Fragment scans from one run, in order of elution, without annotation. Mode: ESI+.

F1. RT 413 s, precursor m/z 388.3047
# >40%
388.305
# 10-40%
385.292 382.302
# <10%
129.101 385.794 376.779 294.891 382.967 257.197 386.294 377.280 374.291 295.226 359.273

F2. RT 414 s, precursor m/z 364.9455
# >40%
129.101 364.946
# 10-40%
116.069 154.086 151.087 362.195 344.929 295.223
# <10%
109.100 155.083 312.808 107.084 299.234 358.942

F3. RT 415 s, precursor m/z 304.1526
# >40%
129.068 129.101
# 10-40%
133.063 157.064 115.053 130.072 257.196
# <10%
132.080 95.084 128.061 301.153 101.105 121.064 156.101

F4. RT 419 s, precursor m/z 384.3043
# >40%
384.305
# 10-40%
129.100 378.300 116.069 154.085 374.290 229.189 344.146 225.197 257.195 295.227
# <10%
244.130 294.892 368.954

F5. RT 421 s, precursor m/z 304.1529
# >40%
129.069
# 10-40%
129.101 133.064 157.065 115.053 128.061
# <10%
130.072 192.102 132.080 257.198 95.084 175.075

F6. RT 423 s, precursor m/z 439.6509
# >40%
154.085 171.113
# 10-40%
422.845 439.651 116.069 374.288 122.059 374.960 155.088 129.100 157.082 423.350 375.301 415.311

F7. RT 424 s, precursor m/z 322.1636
# >40%
129.068 129.101
# 10-40%
133.064 95.083 115.052 157.064 130.066
# <10%
144.043 175.075 257.195 109.099 144.079 154.085 122.058

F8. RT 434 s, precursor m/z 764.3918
# >40%
764.394
# 10-40%
395.166 651.309
# <10%
312.137 512.250 413.183 396.174 159.090 494.237 495.243 652.314 116.070 414.185 496.242

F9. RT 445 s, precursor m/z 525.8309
# >40%
525.831 309.180
# 10-40%
329.181 511.835 185.165 408.250 310.184 213.160 512.337 116.070 469.286 409.251 428.249
# <10%
187.107

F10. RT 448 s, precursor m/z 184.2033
# >40%
115.052 116.969 97.967 113.962 118.940
# 10-40%
128.938 184.206 127.972 141.056 97.100 126.966 100.930 168.080 117.932

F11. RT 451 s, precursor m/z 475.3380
# >40%
475.340 471.674 471.337 154.085 472.008
# 10-40%
472.341 472.677 116.070 465.332 472.997 171.112 465.670 473.346 473.307

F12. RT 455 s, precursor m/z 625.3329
# >40%
159.091 395.173 116.069
# 10-40%
129.102 133.085 494.240 177.115 312.126 397.694 130.064 499.328 215.136 495.243 183.150

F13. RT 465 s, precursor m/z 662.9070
# >40%
225.122 343.198 201.124 342.202 455.285 243.134
# 10-40%
154.086 143.117 298.176 314.206 253.155 329.179 226.127 215.137

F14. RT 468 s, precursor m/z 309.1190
# >40%
129.101 137.022
# 10-40%
95.084 222.161 130.086 97.098 147.112 109.098
# <10%
275.209 121.100 107.084 138.025 307.168 124.115

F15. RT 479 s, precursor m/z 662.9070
# >40%
356.217 329.181 469.301
# 10-40%
328.223 187.107 582.385 428.250 642.385 129.101 133.086 370.232 357.222 330.185 239.140

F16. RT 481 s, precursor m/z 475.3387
# >40%
154.085
# 10-40%
475.338 473.013 171.112 472.676 473.349 340.260
# <10%
473.680 471.673 155.089 472.340 472.005 129.101 269.186

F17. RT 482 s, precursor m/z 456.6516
# >40%
154.085 151.088 171.113 133.083 370.292 452.325 454.654 419.300 191.130 124.078
# 10-40%
146.093 116.069 415.010 454.991

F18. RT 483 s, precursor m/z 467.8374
# >40%
154.085 340.259
# 10-40%
453.343 269.185 122.058 227.176
# <10%
341.261 155.089 454.345 171.113 327.237 142.084 196.132 199.179

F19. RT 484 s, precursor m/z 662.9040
# >40%
133.085 329.182 356.217 469.298 370.234 177.112
# 10-40%
483.314 658.862 659.366 187.107 124.078 582.385 642.381 328.223

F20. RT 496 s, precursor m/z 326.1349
# >40%
130.071 129.068 326.134 305.159 95.084
# 10-40%
144.079 98.982 133.064 176.078 209.163 115.052 131.073 157.065 134.069

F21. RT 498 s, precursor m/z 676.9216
# >40%
384.249 329.182 267.170 497.333 370.233
# 10-40%
187.108 285.180 483.316 356.254 428.250 343.198 253.154 642.382 385.252

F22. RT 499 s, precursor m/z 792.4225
# >40%
792.425
# 10-40%
154.086 177.112
# <10%
133.086 679.336 680.348 215.141 102.064 771.443 131.086 173.124 383.205 124.080 613.372

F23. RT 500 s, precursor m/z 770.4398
# >40%
133.084 159.091 312.134
# 10-40%
154.084 328.224 644.360 413.181 384.247 526.260 117.088 288.132 246.190 652.400 698.903

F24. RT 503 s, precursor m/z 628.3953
# >40%
133.085 384.248 232.129 267.171 497.333 285.179 177.112
# 10-40%
109.074 331.199 124.079 102.065 131.086 146.093 153.100

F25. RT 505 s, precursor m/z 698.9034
# >40%
698.906 695.898 696.399
# 10-40%
133.085 177.111 696.901 131.087 221.137 153.101
# <10%
102.066 175.115 124.079 147.100 197.128

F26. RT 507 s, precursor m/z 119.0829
# >40%
99.945 109.942
# 10-40%
107.945 105.043 98.016 108.972

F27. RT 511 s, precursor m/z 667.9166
# >40%
133.085 384.248 497.332 329.182 177.112 267.170
# 10-40%
146.092 428.251 173.117 370.235 147.098 109.073 102.065 153.100

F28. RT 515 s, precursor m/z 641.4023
# >40%
133.085 177.112
# 10-40%
146.093 124.079 131.087 153.101 109.073 102.065 147.100 175.114 384.248 168.107 129.090 191.128

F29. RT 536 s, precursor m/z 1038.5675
# >40%
624.372
# 10-40%
625.375 602.391
# <10%
626.378 603.393

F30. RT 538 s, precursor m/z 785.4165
# >40%
785.420
# 10-40%
686.349
# <10%
301.157 133.085 546.329 687.353 177.112 587.285 448.223 764.435 640.345 566.305 541.277 547.328

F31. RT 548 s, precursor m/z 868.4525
# >40%
868.458
# <10%
453.168 301.155 133.084 437.199 448.227 769.391 683.399 682.890 168.105 438.194 311.125 101.059 651.013

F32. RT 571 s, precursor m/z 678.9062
# >40%
267.170 384.250 497.333 678.909 285.180 214.144
# 10-40%
398.265 356.253 281.186 133.084 385.250 143.116 572.343 196.134

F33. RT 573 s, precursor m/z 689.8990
# >40%
689.901
# 10-40%
686.892 687.394 678.910 384.250 133.084 267.170 285.179 679.409
# <10%
687.893 131.088 214.143 497.337 356.255

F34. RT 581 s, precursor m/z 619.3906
# >40%
384.250 267.170 133.085 497.336
# 10-40%
177.112 168.107 102.066 512.823 191.128 232.131 182.123 459.737 292.221 460.241

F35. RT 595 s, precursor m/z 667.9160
# >40%
384.249 497.333 267.170 285.180
# 10-40%
356.255 608.376 214.144 561.351 385.251 357.145 498.334 667.919 143.116 525.831

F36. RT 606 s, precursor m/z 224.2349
# >40%
224.238 95.083
# 10-40%
143.934 165.055 119.049 135.948 96.043 121.062 122.106 158.058 135.039 135.098 105.067 124.965

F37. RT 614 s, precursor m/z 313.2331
# >40%
313.235
# 10-40%
149.110 109.100 136.018 105.068 264.269 152.104 228.864
# <10%
149.087 213.051 120.881 142.079 294.315 234.959

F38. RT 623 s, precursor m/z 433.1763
# >40%
119.084
# 10-40%
120.088 107.084
# <10%
135.079 140.067 157.082 429.322 151.084

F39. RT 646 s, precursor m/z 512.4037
# >40%
508.369 510.327 210.108 213.071 256.262 239.138 211.114 320.254 509.370 193.096
# 10-40%
510.380 321.258 219.050 415.177

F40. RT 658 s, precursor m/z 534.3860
# >40%
534.388 308.256
# 10-40%
107.965 129.100 532.367 525.721 452.000
# <10%
326.302 332.209 490.360 531.382 121.030 99.091 135.114

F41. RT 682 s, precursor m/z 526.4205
# >40%
270.280 252.267
# 10-40%
239.139 383.363 271.281 195.113 211.143 253.271
# <10%
365.355 384.363 95.084 383.331 257.149 508.407

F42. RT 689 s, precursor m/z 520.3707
# >40%
520.371
# 10-40%
517.371 518.374
# <10%
476.344 251.136 241.274 477.348 322.270 213.072 377.315 502.358 510.694 211.143 299.101

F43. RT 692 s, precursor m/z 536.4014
# >40%
536.402
# <10%
492.380 297.141 184.057 518.396 107.966 154.083 493.362 251.130 175.033 534.376 519.387 129.986 419.209

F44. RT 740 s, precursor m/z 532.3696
# >40%
532.372
# 10-40%
291.168 259.141 194.079 416.287
# <10%
176.068 276.144 175.084 260.145 391.293 292.170 417.288 435.282 385.246

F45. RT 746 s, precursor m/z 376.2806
# >40%
376.286 105.068 141.117
# 10-40%
147.082 225.128 203.150 288.230 358.275 155.087 128.967 214.150 301.154 120.080 121.044

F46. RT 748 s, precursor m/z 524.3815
# >40%
141.112
# 10-40%
142.115 327.200
# <10%
107.966 112.085 133.084 327.768 226.255 513.373 301.210

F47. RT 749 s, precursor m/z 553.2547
# >40%
553.255 119.084
# 10-40%
120.088
# <10%
263.128 133.063 264.131 419.183 134.067 532.279 135.078

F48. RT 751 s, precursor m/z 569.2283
# >40%
569.229
# 10-40%
226.950 177.113 133.085 477.172 322.312 371.227 238.159
# <10%
155.084 158.963 259.142 107.967 362.923 405.800

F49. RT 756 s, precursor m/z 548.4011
# >40%
548.402 138.054 545.400 154.085
# 10-40%
119.083 546.399 152.070 267.269 253.155 504.383 263.125 135.080 123.117 269.180

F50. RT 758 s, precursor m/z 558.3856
# >40%
558.387
# 10-40%
291.168 259.142 194.078 442.303
# <10%
176.068 175.084 276.144 417.309 292.171 260.143 195.081 461.298 443.306

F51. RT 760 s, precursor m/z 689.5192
# >40%
226.952 353.266 354.267 295.118
# 10-40%
541.316 355.273 357.147 675.391 407.246 355.180 158.965 219.172 351.178 313.274

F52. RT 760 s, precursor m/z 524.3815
# >40%
154.085
# 10-40%
327.201 107.966 133.083 269.184
# <10%
283.202 192.944 477.170 237.162 158.961 165.068 377.275 177.114 363.263

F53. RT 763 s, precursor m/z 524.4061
# >40%
154.085
# 10-40%
122.058 269.185
# <10%
155.089 377.280

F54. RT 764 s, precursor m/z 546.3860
# >40%
546.387
# 10-40%
291.167 259.141 194.078 430.304
# <10%
176.068 175.084 405.308 292.170 276.145 449.299 431.306 260.144 399.263

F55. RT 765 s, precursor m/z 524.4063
# >40%
154.085
# 10-40%
269.186 155.089 157.082 122.059
# <10%
377.279 165.066

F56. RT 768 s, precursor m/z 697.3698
# >40%
697.370 119.084
# 10-40%
120.088
# <10%
226.951 413.325 267.267 111.042 676.388 158.964 296.122 681.481 547.403 414.324 133.085

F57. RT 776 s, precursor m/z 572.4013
# >40%
572.403
# 10-40%
305.184 194.078 259.141 291.167 273.157 176.068
# <10%
442.302 175.085 456.318 290.160 569.380 158.965 276.141

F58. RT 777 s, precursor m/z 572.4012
# >40%
572.403
# 10-40%
291.168 259.141 194.079 305.182
# <10%
273.156 176.068 456.317 175.084 442.303 276.144 425.276 260.145 457.320

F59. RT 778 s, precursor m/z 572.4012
# >40%
572.403
# 10-40%
291.167 259.142 194.078
# <10%
176.068 456.319 305.184 273.157 292.169 175.084 431.323 276.143 442.302 260.144

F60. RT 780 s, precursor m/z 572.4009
# >40%
572.403
# 10-40%
291.167 259.142 194.079
# <10%
456.317 292.171 176.067 273.157 569.385 457.321 305.183 276.145 431.323 175.085

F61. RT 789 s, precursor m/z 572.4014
# >40%
572.403
# 10-40%
291.168 259.141 194.079
# <10%
456.319 176.068 175.084 431.323 292.171 276.143 457.322 260.144 425.274 475.314

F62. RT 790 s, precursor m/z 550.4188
# >40%
154.085
# 10-40%
122.059 269.185
# <10%
155.088 165.065 403.295

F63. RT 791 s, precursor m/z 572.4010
# >40%
572.402
# 10-40%
140.067 291.168 259.142 194.078 176.068
# <10%
456.317 570.385 569.388 175.083 119.085 301.211 431.325 292.170

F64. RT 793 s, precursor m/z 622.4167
# >40%
622.420 283.263
# 10-40%
305.182 619.437
# <10%
177.113 619.307 492.322 176.070 226.948 273.158 194.079 620.313 455.338 259.137

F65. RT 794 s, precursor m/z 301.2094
# >40%
257.245 238.257
# 10-40%
298.347 95.083 115.074 105.068 203.091 183.113 139.126 184.892 163.121 149.129 154.091 220.880

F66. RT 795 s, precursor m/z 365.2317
# >40%
158.965 184.889
# 10-40%
292.295 107.965 226.954 362.239 95.084 109.100 161.041 175.036 317.298 151.096 224.239 333.323

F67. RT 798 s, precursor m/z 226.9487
# >40%
96.937 137.964
# 10-40%
109.968 165.969 133.962 141.933 155.973 126.966 153.953 114.947 113.933 117.057 101.023 181.103

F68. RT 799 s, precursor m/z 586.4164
# >40%
586.419
# 10-40%
305.183 273.157 456.319
# <10%
194.078 176.068 431.325 226.951 175.083 306.187 475.312 154.084 274.159 290.159

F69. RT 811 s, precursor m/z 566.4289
# >40%
226.952 154.085 387.275
# 10-40%
269.184 430.911 362.925 158.965 387.778 388.773 133.085 417.313 418.316 155.086
# <10%
165.065

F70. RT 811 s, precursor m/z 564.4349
# >40%
154.085 226.952
# 10-40%
158.964 165.065 155.089
# <10%
122.058 269.186 561.399 362.926 133.086 311.291 545.473 171.111 283.201

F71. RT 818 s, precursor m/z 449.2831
# >40%
381.297
# 10-40%
382.301 239.148 445.289
# <10%
114.089 329.242 383.304 133.085 123.117 123.957 229.045 382.337 388.235 383.348

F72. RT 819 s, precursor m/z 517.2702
# >40%
381.299 157.081
# 10-40%
158.965 211.971 309.278 382.299 515.394
# <10%
257.126 159.971 205.197 213.963 449.288 373.291 145.959

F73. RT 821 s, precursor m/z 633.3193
# >40%
633.322 119.084
# 10-40%
120.088
# <10%
133.064 612.344 580.318

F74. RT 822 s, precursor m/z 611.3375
# >40%
119.084
# 10-40%
329.232 183.175 608.410 609.345
# <10%
463.305 283.265 133.084 135.081 129.054 109.100 111.041 609.437 607.582

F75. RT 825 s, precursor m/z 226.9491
# >40%
96.935 137.963
# 10-40%
126.965 114.946 141.934 157.972 158.963 130.970 155.979 109.969 97.944 127.977 129.935 139.965

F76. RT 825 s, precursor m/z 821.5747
# >40%
141.112 119.084
# 10-40%
112.085 681.474 722.499
# <10%
723.501 142.115 120.087 682.477 98.069 679.458

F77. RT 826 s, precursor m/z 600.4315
# >40%
600.434
# 10-40%
305.183 273.157 194.078
# <10%
470.335 176.068 291.167 259.141 175.084 445.339 290.160 274.161 489.329 484.349

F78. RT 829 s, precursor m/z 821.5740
# >40%
141.112 119.084
# 10-40%
112.085 681.471 722.500
# <10%
142.116 723.503 98.070 682.473 679.459 120.088 146.095

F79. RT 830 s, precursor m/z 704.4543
# >40%
704.456 119.084
# 10-40%
120.087 226.951
# <10%
362.925 158.964 683.478 121.091 430.914 135.080 129.054 419.186

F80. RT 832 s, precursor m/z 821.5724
# >40%
141.112 119.084
# 10-40%
112.085 681.471 722.498
# <10%
682.476 142.115 723.502 679.457 98.069 120.088

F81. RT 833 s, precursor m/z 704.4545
# >40%
704.457
# 10-40%
119.084 120.088
# <10%
226.951 683.480 158.964 121.091 135.079 430.911 129.053 362.927 419.183 684.480

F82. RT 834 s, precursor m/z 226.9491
# >40%
96.938 126.965 155.972 141.933 138.963 137.961
# 10-40%
113.967 109.967 114.948 156.975 103.055 139.082 145.082 112.948

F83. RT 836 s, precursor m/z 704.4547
# >40%
704.458 119.084
# 10-40%
120.087
# <10%
226.951 683.477 158.964 129.054 111.042 121.091

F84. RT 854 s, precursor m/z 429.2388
# >40%
158.964 226.950
# 10-40%
311.294
# <10%
184.889 133.097 137.131 159.968 109.099 107.963 135.080

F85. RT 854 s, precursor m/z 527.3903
# >40%
141.112 527.392
# 10-40%
112.085 184.888 252.874 226.952 133.085 524.506 177.113
# <10%
327.202 129.986 320.861 524.938 175.035

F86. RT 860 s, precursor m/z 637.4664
# >40%
226.951 133.085
# 10-40%
158.964 177.113 362.926 144.076 188.103
# <10%
166.090 283.263 221.138 430.913 124.079 243.151 311.296

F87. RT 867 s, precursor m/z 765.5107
# >40%
226.952
# 10-40%
158.964 141.113 430.915 362.927 666.436
# <10%
762.487 174.939 119.084 320.864 221.136 101.069 693.626 140.063

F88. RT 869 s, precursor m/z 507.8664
# >40%
133.084 177.112 499.355 469.379 507.867
# 10-40%
144.075 496.877 188.104 499.855 166.090 232.129 497.378 362.220 102.065

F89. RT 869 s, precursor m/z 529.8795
# >40%
133.084 529.879 226.951 177.112 518.890
# 10-40%
327.201 521.372 166.091 525.507 526.511 158.963 144.075 527.403 221.137

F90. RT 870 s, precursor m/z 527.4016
# >40%
524.503 506.493
# 10-40%
446.471 525.507 464.481 507.494 133.084 327.199 177.112 465.487 447.479
# <10%
212.237 508.499 144.075

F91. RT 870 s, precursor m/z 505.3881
# >40%
133.085 177.113
# 10-40%
144.075 166.092 102.066 502.381 155.097 469.377 210.116 185.890 221.138 252.880 503.441 188.104

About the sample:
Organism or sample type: Xenorhabdus
Instrument: impact
Preparation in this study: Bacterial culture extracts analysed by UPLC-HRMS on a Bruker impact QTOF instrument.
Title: Xenorhabdus Photorhabdus GoetheUni
